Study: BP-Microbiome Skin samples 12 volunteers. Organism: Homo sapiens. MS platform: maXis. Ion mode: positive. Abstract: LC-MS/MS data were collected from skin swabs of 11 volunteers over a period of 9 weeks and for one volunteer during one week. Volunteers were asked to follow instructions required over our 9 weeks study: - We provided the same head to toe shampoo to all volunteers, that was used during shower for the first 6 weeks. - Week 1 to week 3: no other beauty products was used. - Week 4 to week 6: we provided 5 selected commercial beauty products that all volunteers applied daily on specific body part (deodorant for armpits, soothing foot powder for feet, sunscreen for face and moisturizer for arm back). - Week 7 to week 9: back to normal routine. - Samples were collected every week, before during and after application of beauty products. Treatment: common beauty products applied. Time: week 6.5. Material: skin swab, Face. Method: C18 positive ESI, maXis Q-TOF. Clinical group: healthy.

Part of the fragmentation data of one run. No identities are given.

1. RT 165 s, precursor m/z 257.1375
intense, 20-100%: 257.138. moderate, 5-20%: 84.045, 101.060, 105.031, 111.075, 119.083, 121.098, 125.057, 127.075, 130.075, 138.096, 143.996, 145.028, 147.076, 159.083, 163.102, 198.076, 209.115, 210.119, 215.195, 223.135, 229.084, 239.147, 239.173, 240.124, 240.148, 240.232, 241.126, 249.081. faint, 0-5%: 225.087.

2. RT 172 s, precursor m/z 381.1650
intense, 20-100%: 89.064, 126.095, 132.023, 137.045, 139.054, 149.059, 163.075, 167.069, 167.092, 183.014, 203.051, 215.026, 245.128, 251.080, 254.158, 277.167, 282.698, 286.014, 315.188, 319.167, 323.086, 326.195, 331.060, 331.208, 345.146, 346.140, 361.207, 363.158, 363.197, 363.311, 364.160, 365.287, 381.167. moderate, 5-20%: 257.018, 322.172, 327.133.

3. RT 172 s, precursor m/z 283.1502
intense, 20-100%: 93.069, 121.024, 135.120, 139.051, 139.117, 155.114, 161.131, 178.168, 181.158, 189.088, 196.075, 207.093, 231.915, 238.113, 245.028, 247.064, 247.246, 251.130, 256.091, 266.165, 283.153. moderate, 5-20%: 195.102, 267.165.

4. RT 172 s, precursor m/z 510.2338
intense, 20-100%: 140.066, 175.061, 181.043, 181.096, 182.052, 195.069, 207.136, 237.093, 238.101, 240.081, 241.089, 244.969, 251.115, 253.106, 259.110, 266.168, 267.153, 279.090, 279.130, 280.993, 292.002, 293.114, 295.141, 300.146, 307.154, 311.125, 313.137, 314.144, 329.157, 331.154, 349.010, 356.038, 383.943, 431.927, 507.188, 508.218.

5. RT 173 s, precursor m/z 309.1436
intense, 20-100%: 99.046, 101.060, 139.050, 149.095, 169.049, 170.043, 171.112, 205.167, 207.102, 220.071, 237.148, 238.074, 239.082, 255.125, 275.142, 276.159, 285.003, 293.165, 307.111, 307.155. moderate, 5-20%: 140.052, 167.067, 183.100, 203.153, 231.125, 247.142, 291.130.

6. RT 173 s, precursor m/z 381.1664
intense, 20-100%: 99.079, 99.990, 121.039, 139.049, 140.068, 151.097, 153.088, 172.104, 202.035, 207.062, 210.910, 216.160, 217.110, 221.128, 222.071, 232.163, 255.100, 319.171, 321.181, 325.216, 327.129, 331.064, 331.208, 337.183, 355.183, 356.192, 363.147, 363.189, 365.158, 370.175, 378.065, 379.217, 381.169. moderate, 5-20%: 346.154, 358.887, 362.194.

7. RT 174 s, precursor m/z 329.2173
intense, 20-100%: 97.106, 103.074, 127.115, 129.086, 130.097, 137.061, 150.143, 151.076, 155.105, 163.108, 165.096, 166.115, 181.056, 189.090, 191.083, 199.090, 203.079, 207.096, 209.121, 213.075, 225.097, 231.083, 237.088, 240.096, 266.136, 275.100, 279.123, 279.160, 285.107, 291.184, 294.177, 296.226, 301.139, 313.145, 314.155, 327.194.

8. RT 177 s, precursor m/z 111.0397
intense, 20-100%: 90.867, 91.028, 97.032, 98.984.

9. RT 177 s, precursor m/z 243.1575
intense, 20-100%: 95.970, 96.098, 99.048, 119.053, 119.079, 125.090, 149.098, 151.976, 153.090, 167.108, 179.106, 180.022, 183.132, 185.139, 189.093, 208.136, 209.118, 222.070, 227.162, 233.118.

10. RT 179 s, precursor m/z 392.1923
intense, 20-100%: 173.063, 219.106, 243.130, 260.152, 261.154, 392.196. moderate, 5-20%: 81.010, 137.059, 139.040, 149.025, 151.070, 156.123, 160.063, 163.076, 164.915, 170.998, 172.060, 184.051, 188.050, 193.089, 218.069, 225.117, 262.162, 267.106, 279.117, 299.090, 325.061, 326.102, 334.153, 351.171, 356.177, 359.177, 361.169, 374.236, 374.675, 390.197.

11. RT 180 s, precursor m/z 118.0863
intense, 20-100%: 118.085.

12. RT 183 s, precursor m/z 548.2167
intense, 20-100%: 125.099, 131.971, 147.075, 155.077, 201.959, 207.136, 209.152, 225.043, 225.073, 231.083, 234.087, 249.156, 259.058, 267.165, 285.130, 289.098, 305.133, 319.103, 331.118, 337.102, 340.190, 379.969, 385.163, 396.169, 397.135, 421.142, 428.180, 454.106, 523.433, 526.001, 526.989, 531.322, 532.367, 540.692, 545.250, 548.215.

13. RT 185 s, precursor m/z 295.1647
intense, 20-100%: 93.070, 101.060, 113.063, 126.060, 137.133, 139.050, 156.074, 160.063, 192.051, 193.119, 194.908, 195.116, 201.129, 233.176, 259.164, 276.152, 295.163. moderate, 5-20%: 99.042, 109.062, 131.047, 139.075, 141.025, 185.123, 208.010, 241.098, 269.173, 279.894, 293.029.

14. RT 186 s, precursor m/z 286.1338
intense, 20-100%: 81.072, 91.055, 127.077, 141.051, 173.094, 181.085, 207.139, 209.121, 210.117, 211.135, 225.161, 229.108, 245.075, 250.193, 251.135, 269.133, 269.160, 286.130. moderate, 5-20%: 182.869, 223.055, 267.152.

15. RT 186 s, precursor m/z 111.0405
intense, 20-100%: 89.025, 96.011, 96.979, 99.015. moderate, 5-20%: 104.956.

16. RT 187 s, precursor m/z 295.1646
intense, 20-100%: 81.069, 117.087, 122.026, 137.135, 140.056, 149.061, 172.172, 182.066, 278.169, 295.164. moderate, 5-20%: 85.069, 97.964, 121.057, 139.055, 139.110, 149.027, 152.062, 153.098, 155.137, 160.063, 178.067, 203.127, 246.103, 275.103, 276.126, 277.147, 279.153, 280.207, 286.121. faint, 0-5%: 189.162.

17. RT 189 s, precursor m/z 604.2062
intense, 20-100%: 183.116, 224.098, 348.115, 361.128, 441.153, 604.211. moderate, 5-20%: 111.045, 147.042, 151.070, 151.114, 181.048, 185.039, 198.065, 204.100, 206.102, 263.099, 266.105, 267.116, 281.140, 323.183, 331.114, 332.108, 336.180, 341.207, 346.219, 355.191, 360.157, 364.152, 403.096, 425.130, 429.670, 442.155, 513.227, 539.126, 587.178, 601.684.

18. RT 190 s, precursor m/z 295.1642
intense, 20-100%: 121.039, 139.050, 295.165. moderate, 5-20%: 81.042, 129.093, 135.053, 137.094, 138.024, 139.111, 143.110, 160.072, 162.023, 167.143, 179.143, 180.073, 193.091, 220.149, 221.133, 249.065, 249.153, 256.088, 259.145, 261.107, 265.092, 276.258, 277.157, 277.187, 278.121, 280.167, 293.138, 293.189, 293.284. faint, 0-5%: 89.051, 149.095, 199.888.

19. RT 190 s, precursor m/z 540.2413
intense, 20-100%: 94.065, 134.068, 153.056, 160.128, 167.038, 177.091, 179.021, 181.052, 184.078, 189.090, 199.055, 199.107, 207.889, 211.093, 221.118, 281.159, 285.107, 286.091, 297.103, 298.104, 311.146, 325.086, 331.147, 343.089, 345.170, 349.107, 351.130, 351.186, 355.197, 368.921, 410.135, 432.221, 435.276, 444.122, 496.885, 503.255.

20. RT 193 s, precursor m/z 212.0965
intense, 20-100%: 84.959, 101.058, 105.033, 105.049, 122.105, 149.059, 149.095, 150.065, 152.042, 152.106, 153.088, 167.072, 171.180, 176.934, 177.164, 179.053, 188.962, 192.873, 194.156, 195.124, 196.125, 212.095.

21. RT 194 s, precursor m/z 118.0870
intense, 20-100%: 99.044, 113.972, 118.088.

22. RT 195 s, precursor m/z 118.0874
intense, 20-100%: 80.947, 118.087.

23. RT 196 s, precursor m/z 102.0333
intense, 20-100%: 79.024, 88.034, 97.029, 100.033.

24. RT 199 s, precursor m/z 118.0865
intense, 20-100%: 100.236, 112.966, 118.088.

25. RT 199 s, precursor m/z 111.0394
intense, 20-100%: 87.005, 100.005, 108.018.

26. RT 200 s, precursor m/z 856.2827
intense, 20-100%: 125.002, 181.049, 182.058, 185.081, 199.062, 205.044, 265.060, 293.131, 313.093, 325.099, 336.107, 346.234, 407.205, 417.148, 480.276, 497.168, 544.183, 625.218, 661.208, 740.091, 847.894, 853.294. moderate, 5-20%: 151.046, 253.081, 271.095, 306.152, 309.213, 326.091, 326.220, 329.135, 422.187, 454.810, 507.918, 556.152, 591.188, 681.195.

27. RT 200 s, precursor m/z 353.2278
intense, 20-100%: 132.105, 165.091, 181.045, 206.962, 229.030, 233.112, 251.121, 253.148, 261.165, 263.083, 267.090, 277.141, 316.177, 331.216, 335.218, 338.231, 339.184, 351.171, 351.216, 353.233. moderate, 5-20%: 189.088. faint, 0-5%: 242.161.

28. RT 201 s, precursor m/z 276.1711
intense, 20-100%: 105.068, 115.080, 129.052, 149.071, 163.113, 183.832, 205.101, 209.017, 232.179, 234.075, 241.144, 243.161, 257.075, 259.154, 269.232, 276.169. moderate, 5-20%: 257.238, 260.728.

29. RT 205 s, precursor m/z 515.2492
intense, 20-100%: 151.041, 157.071, 165.053, 165.091, 167.141, 169.050, 177.092, 181.053, 205.922, 209.149, 210.157, 213.089, 243.010, 249.150, 253.083, 259.132, 266.087, 285.134, 286.125, 289.193, 291.140, 314.204, 324.986, 352.793, 364.069, 367.022, 401.226, 402.202, 404.210, 413.212, 433.176, 436.310, 456.992, 472.786, 483.265, 484.196.

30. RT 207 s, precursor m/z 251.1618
intense, 20-100%: 117.092, 119.101, 126.008, 204.990, 233.134, 237.029, 251.161. moderate, 5-20%: 126.066, 155.015, 215.169.

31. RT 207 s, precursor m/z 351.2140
intense, 20-100%: 351.211. moderate, 5-20%: 89.064, 151.102, 167.090, 225.144, 251.118, 259.081, 262.065, 264.103, 278.188, 279.120, 282.021, 289.728, 305.134, 309.035, 315.139, 317.164, 332.197, 333.199, 346.382, 349.129, 349.162, 349.200. faint, 0-5%: 321.987.

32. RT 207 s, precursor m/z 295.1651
intense, 20-100%: 119.964, 122.041, 126.066, 139.111, 139.129, 147.056, 149.057, 162.023, 168.114, 177.063, 193.963, 202.242, 211.141, 227.126, 241.146, 242.134, 259.052, 259.152, 260.152, 277.157, 295.163. moderate, 5-20%: 99.083, 121.051, 141.138, 151.119, 175.153, 185.112, 206.870, 261.924, 272.107, 278.158, 279.173, 282.328, 287.077, 287.162, 293.159.

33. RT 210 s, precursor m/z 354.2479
intense, 20-100%: 103.076, 337.224, 354.248. moderate, 5-20%: 85.062, 94.892, 115.091, 117.092, 119.084, 129.094, 133.086, 142.002, 146.885, 147.099, 167.074, 168.135, 173.119, 186.131, 191.127, 193.089, 193.136, 217.142, 222.142, 234.179, 237.111, 241.105, 246.150, 253.174, 256.050, 273.200, 277.091, 308.962, 319.168, 326.152, 335.204, 338.230, 352.225.

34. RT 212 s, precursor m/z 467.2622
intense, 20-100%: 111.052, 112.011, 129.058, 173.082, 174.110, 217.107, 217.157, 218.112, 261.134, 281.106, 327.201, 389.177, 433.205, 434.206, 446.068, 451.216, 467.260. moderate, 5-20%: 119.088, 125.057, 128.074, 155.071, 167.100, 175.114, 199.096, 201.115, 213.110, 237.121, 239.222, 269.043, 345.143, 348.962, 384.723, 409.193, 423.127, 449.246, 465.249.

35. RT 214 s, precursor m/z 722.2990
intense, 20-100%: 181.050, 182.051, 199.060, 256.063, 325.105, 327.157, 343.103, 568.343, 636.704. moderate, 5-20%: 97.067, 100.023, 140.042, 156.074, 156.987, 221.121, 244.089, 258.112, 287.139, 301.067, 314.148, 315.213, 318.855, 331.148, 345.169, 351.223, 392.876, 403.016, 407.206, 419.199, 421.216, 471.119, 523.151, 680.377, 702.150, 711.261, 722.289.

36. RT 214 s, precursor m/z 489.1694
intense, 20-100%: 95.049, 97.061, 120.053, 123.080, 137.094, 159.088, 167.041, 169.098, 180.070, 181.043, 197.079, 205.081, 211.178, 216.106, 218.980, 234.913, 236.133, 243.097, 247.130, 251.075, 261.106, 291.072, 301.105, 358.951, 359.181, 374.144, 390.850, 403.252, 407.037, 421.208, 441.128, 455.272, 460.274, 469.102, 487.110, 487.237.

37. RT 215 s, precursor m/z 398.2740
intense, 20-100%: 103.075, 173.115, 381.246, 398.276. moderate, 5-20%: 85.063, 86.071, 104.080, 119.090, 129.095, 131.043, 131.066, 133.086, 147.102, 148.107, 167.121, 175.111, 181.088, 185.069, 191.124, 192.136, 221.071, 233.084, 235.153, 261.178, 268.089, 338.682, 338.912, 341.229, 351.141, 352.182, 360.682, 362.266, 363.076, 380.183, 380.248, 382.250.

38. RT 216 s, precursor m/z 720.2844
intense, 20-100%: 181.048, 182.056, 223.064, 287.125, 331.159, 401.087, 637.221. moderate, 5-20%: 151.112, 157.086, 167.074, 181.088, 189.093, 189.126, 195.105, 203.102, 267.152, 296.107, 298.067, 311.048, 313.145, 315.061, 325.255, 339.044, 344.103, 348.205, 359.098, 379.218, 386.070, 393.180, 396.245, 432.854, 440.076, 471.175, 673.276, 675.284, 689.758.

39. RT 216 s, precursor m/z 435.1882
intense, 20-100%: 83.050, 108.052, 110.097, 121.035, 123.091, 141.094, 155.070, 175.095, 231.132, 234.079, 234.179, 286.182, 299.280, 403.240, 417.182, 433.263, 435.190. moderate, 5-20%: 137.073, 181.053, 196.137, 213.101, 214.112, 221.117, 235.169, 268.952, 295.146, 296.107, 317.820, 342.265, 355.142, 376.131, 380.264, 408.864, 418.178, 418.206, 433.214.

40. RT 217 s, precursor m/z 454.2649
intense, 20-100%: 85.051, 111.046, 123.082, 133.087, 134.085, 155.070, 158.079, 173.082, 179.063, 186.125, 217.114, 228.002, 229.159, 245.134, 257.042, 261.134, 267.081, 280.014, 289.169, 293.203, 294.160, 296.158, 305.151, 341.144, 351.190, 355.851, 391.074, 392.281, 401.246, 403.232, 427.662, 436.281, 437.233, 451.273, 454.264. moderate, 5-20%: 140.080.
